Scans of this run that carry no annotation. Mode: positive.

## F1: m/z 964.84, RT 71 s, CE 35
288.572:477
511.291:999
520.007:555
798.652:327

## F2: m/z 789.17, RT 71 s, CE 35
453.875:419
484.143:999
554.737:143

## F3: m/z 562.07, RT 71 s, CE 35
288.121:528
400.223:999

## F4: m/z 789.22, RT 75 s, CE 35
232.744:906
460.804:555
506.267:674
551.513:999

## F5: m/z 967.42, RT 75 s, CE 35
311.232:905
561.381:999

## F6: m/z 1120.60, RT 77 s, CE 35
1053.163:999

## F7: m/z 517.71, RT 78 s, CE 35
338.424:999

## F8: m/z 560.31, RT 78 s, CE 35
217.652:477
255.694:999
376.955:111
434.217:162

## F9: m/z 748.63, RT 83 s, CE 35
534.787:999

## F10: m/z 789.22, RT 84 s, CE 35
273.201:999

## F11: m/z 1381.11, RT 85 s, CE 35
436.245:999
546.623:114
565.021:215
660.546:106
902.210:337

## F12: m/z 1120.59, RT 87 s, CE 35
706.481:999
1041.330:246

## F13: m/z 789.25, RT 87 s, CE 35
628.559:999

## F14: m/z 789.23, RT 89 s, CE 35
542.510:999

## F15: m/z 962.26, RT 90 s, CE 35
660.507:999
888.339:159

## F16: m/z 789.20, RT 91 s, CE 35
209.624:999

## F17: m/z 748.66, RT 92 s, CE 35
457.163:999

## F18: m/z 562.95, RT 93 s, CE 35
424.839:999

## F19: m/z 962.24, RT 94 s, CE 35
588.378:999

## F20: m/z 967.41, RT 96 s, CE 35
311.948:999
789.728:797

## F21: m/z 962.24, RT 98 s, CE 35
542.943:999

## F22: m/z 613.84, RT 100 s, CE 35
467.477:999
608.352:600

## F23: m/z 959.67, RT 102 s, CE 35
259.374:999
351.212:242
681.713:326
801.986:318

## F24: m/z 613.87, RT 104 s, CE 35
205.915:385
497.131:999

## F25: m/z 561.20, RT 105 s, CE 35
325.007:999

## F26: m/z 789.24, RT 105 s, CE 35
279.519:999

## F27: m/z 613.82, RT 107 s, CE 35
407.954:999

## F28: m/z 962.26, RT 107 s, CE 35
594.878:999

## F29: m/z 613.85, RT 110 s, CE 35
611.519:999

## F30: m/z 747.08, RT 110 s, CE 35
470.567:541
585.264:999

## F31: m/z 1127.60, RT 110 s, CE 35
874.823:999

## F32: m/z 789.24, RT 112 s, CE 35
411.974:340
535.116:999

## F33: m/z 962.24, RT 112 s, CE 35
882.970:999
906.595:434

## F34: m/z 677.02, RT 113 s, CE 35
267.044:999

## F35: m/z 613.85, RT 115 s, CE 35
308.000:999

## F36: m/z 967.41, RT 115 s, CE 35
341.224:999

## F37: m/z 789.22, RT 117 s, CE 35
344.107:999
763.570:638

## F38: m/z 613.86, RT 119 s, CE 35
428.601:999

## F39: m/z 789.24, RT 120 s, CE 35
253.969:119
752.364:999

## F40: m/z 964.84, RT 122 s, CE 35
797.098:999

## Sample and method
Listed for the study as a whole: food metagenome, blank sample
Instrument: LTQ-FT (Thermo Fisher Scientific)
Run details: organism: food metagenome; food: Bread
Data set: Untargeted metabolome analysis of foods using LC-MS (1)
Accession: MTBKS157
